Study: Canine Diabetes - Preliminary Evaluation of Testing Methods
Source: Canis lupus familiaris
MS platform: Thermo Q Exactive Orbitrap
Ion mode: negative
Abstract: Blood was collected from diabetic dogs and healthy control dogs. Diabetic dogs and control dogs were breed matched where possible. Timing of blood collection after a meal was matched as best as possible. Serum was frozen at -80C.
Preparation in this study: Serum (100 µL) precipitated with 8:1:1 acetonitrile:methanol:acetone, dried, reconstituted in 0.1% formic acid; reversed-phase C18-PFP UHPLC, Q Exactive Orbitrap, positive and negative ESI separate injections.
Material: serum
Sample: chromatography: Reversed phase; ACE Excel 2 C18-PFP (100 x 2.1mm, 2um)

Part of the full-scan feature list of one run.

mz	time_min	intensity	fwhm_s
310.9309	8.92	1.3e5	88
361.2231	8.93	2.2e5	3
159.0663	8.94	2.3e5	2
115.0764	8.94	2.0e5	2
216.1240	8.94	1.3e5	2
102.9566	8.98	5.2e5	88
92.9276	8.98	7.4e4	48
185.0818	8.99	8.3e4	4
291.0908	8.99	7.6e4	6
231.1237	9.00	1.0e5	2
543.2809	9.00	9.8e4	2
200.1291	9.01	1.1e5	2
216.1240	9.02	2.8e5	2
173.0820	9.02	8.7e4	4
88.0036	9.02	8.1e4	8
264.1240	9.03	9.0e4	2
302.1431	9.05	1.5e5	2
157.0870	9.06	1.8e5	2
98.0245	9.07	8.1e4	45
199.0975	9.07	1.1e5	3
149.0243	9.08	7.2e4	18
334.1329	9.11	7.6e4	6
302.1430	9.12	1.0e5	2
186.1134	9.13	1.0e5	2
92.0250	9.14	1.5e5	36
234.0963	9.14	7.6e4	2
231.0774	9.15	3.4e5	2
232.9146	9.15	1.0e5	88
212.0023	9.16	2.5e5	4
219.1138	9.17	1.0e5	2
164.0354	9.17	2.7e5	2
541.2652	9.17	1.1e5	2
241.1082	9.18	1.5e5	3
313.0806	9.19	1.6e5	2
319.1297	9.19	1.1e5	2
658.3266	9.20	9.5e4	2
88.0036	9.20	7.3e4	28
268.1165	9.20	9.5e4	2
386.1278	9.21	7.9e4	2
418.1384	9.21	1.6e5	2
159.1026	9.21	8.7e4	6
243.1236	9.21	2.3e5	2
93.0075	9.21	9.2e4	10
514.2844	9.21	8.7e4	4
271.0499	9.22	1.9e5	2
285.0803	9.22	1.4e5	5
240.0335	9.22	1.4e5	4
277.0668	9.22	1.0e5	2
347.1244	9.23	9.6e4	2
272.0539	9.24	3.0e5	2
119.9470	9.24	1.2e5	70
512.2683	9.24	1.2e5	2
178.9489	9.25	1.2e5	105
197.9632	9.25	9.8e4	69
213.0745	9.27	7.4e4	3
304.1589	9.28	7.1e4	2
243.1236	9.29	2.5e5	2
259.1185	9.32	9.1e4	3
206.9524	9.33	1.1e5	5
93.0075	9.33	9.3e4	3
357.1013	9.33	1.6e5	3
289.1657	9.33	1.3e5	2
530.2792	9.33	1.2e5	2
200.1292	9.34	2.1e5	2
199.0975	9.34	1.5e5	6
88.9877	9.34	2.0e5	14
243.1237	9.35	3.7e5	2
197.0819	9.35	1.4e5	2
286.0731	9.35	9.9e4	2
218.1218	9.36	2.1e5	2
220.0980	9.37	8.7e4	2
200.0928	9.38	1.6e5	3
415.1429	9.38	1.1e5	3
93.0075	9.38	8.9e4	6
283.0281	9.39	1.4e5	4
198.1135	9.39	8.0e4	2
510.2529	9.43	1.3e5	3
197.0818	9.43	7.8e4	2
244.9822	9.44	9.7e4	5
214.1449	9.45	3.6e5	2
250.1084	9.45	1.7e5	2
427.1722	9.45	1.3e5	2
274.9802	9.45	8.9e4	5
228.9939	9.47	2.0e5	3
227.0925	9.49	3.2e5	3
343.2125	9.50	2.6e5	5
411.2389	9.51	1.9e5	2
401.2098	9.51	7.9e4	2
230.0840	9.51	1.2e5	4
429.1403	9.51	7.7e4	2
417.1588	9.52	2.1e5	4
403.1610	9.54	1.7e5	2
245.1393	9.55	4.1e5	2
329.0701	9.55	9.7e4	4
221.0794	9.57	3.3e5	2
243.1236	9.58	1.6e5	2
225.0768	9.59	9.7e4	2
514.2844	9.59	1.2e5	2
198.1135	9.59	1.1e5	2
93.0075	9.59	9.4e4	10
357.1013	9.61	8.7e4	4
409.2231	9.62	8.6e4	2
194.0458	9.63	2.8e5	2
343.2124	9.64	1.1e5	3
227.0020	9.64	7.3e4	6
453.1768	9.65	4.2e5	2
93.0075	9.65	8.9e4	6
199.0070	9.66	2.8e5	5
159.1026	9.69	6.2e5	2
237.1131	9.69	1.5e5	3
167.1295	9.69	1.4e5	2
198.1135	9.69	1.0e5	2
189.1132	9.69	8.4e4	15
422.1393	9.71	8.9e4	2
122.0363	9.71	9.3e4	2
144.0455	9.72	2.2e5	2
257.1394	9.72	7.6e4	3
88.9877	9.73	5.5e5	1
106.0409	9.73	4.9e5	3
180.8996	9.73	1.1e5	105
252.0700	9.75	1.1e5	2
214.1448	9.75	9.1e4	2
258.9157	9.75	8.2e4	88
171.1028	9.75	8.8e4	16
236.0961	9.76	1.9e5	5
88.9877	9.77	2.9e5	1
299.0958	9.77	1.2e5	5
129.9758	9.79	1.6e5	70
170.9443	9.79	9.2e4	88
122.0362	9.80	1.4e5	2
120.0568	9.80	8.6e4	2
163.0626	9.80	8.4e4	2
107.0249	9.80	8.0e4	2
109.0407	9.80	2.1e5	2
136.0517	9.80	1.2e5	2
107.0361	9.80	1.1e5	2
145.0517	9.80	9.5e4	2
110.0359	9.80	9.3e4	2
134.0361	9.80	7.8e4	2
125.0357	9.80	7.8e4	2
124.0517	9.80	7.1e4	2
88.9877	9.80	5.1e5	2
141.0922	9.80	8.6e4	2
93.0075	9.82	9.4e4	3
146.9661	9.82	9.1e4	68
411.2388	9.83	1.5e5	2
190.9284	9.85	6.3e5	140
343.0856	9.85	2.1e5	4
223.0952	9.85	3.1e5	2
248.9603	9.86	1.8e5	88
267.1237	9.87	1.2e5	2
343.2125	9.87	1.7e5	2
397.1786	9.88	4.4e5	2
475.1947	9.88	1.7e5	2
424.1978	9.88	1.0e5	2
146.9234	9.88	8.7e4	46
88.9877	9.89	4.2e5	2
98.0245	9.89	9.3e4	16
88.0036	9.90	1.0e5	6
211.0976	9.90	1.0e5	2
107.0361	9.90	9.8e4	2
151.0401	9.90	9.6e4	3
145.0518	9.90	8.2e4	3
183.0662	9.91	2.6e5	2
109.0407	9.91	1.7e5	3
122.0362	9.91	1.1e5	2
136.0517	9.91	9.4e4	3
110.0359	9.91	8.2e4	3
131.0358	9.91	7.5e4	3
88.9877	9.93	4.7e5	1
343.2125	9.94	1.5e5	2
512.2687	9.94	1.5e5	3
235.0951	9.94	1.1e5	2
93.0074	9.94	9.9e4	47
209.0369	9.96	3.4e5	3
226.0271	9.96	2.3e5	3
277.0241	9.96	1.4e5	2
199.0081	9.96	1.4e5	3
241.1081	9.96	1.2e5	2
192.9284	9.96	8.4e4	43
178.0510	9.97	2.9e5	2
305.0881	9.97	1.6e5	2
134.0611	9.97	9.4e4	4
140.0432	9.97	5.1e5	2
347.1247	9.97	3.7e5	3
582.2714	9.98	1.9e5	2
223.0068	9.98	3.3e5	3
171.1027	9.98	1.5e5	3
444.1577	9.98	7.3e4	1
164.8362	9.99	3.2e5	2
255.1600	9.99	1.8e5	2
88.9876	10.00	3.9e5	1
495.2714	10.00	2.0e5	2
376.1068	10.00	1.3e5	3
400.0485	10.00	8.6e4	4
817.3929	10.00	2.1e5	2
340.0747	10.00	1.6e5	4
651.1409	10.00	1.1e5	2
158.8466	10.00	8.8e4	2
206.3541	10.00	7.3e4	2
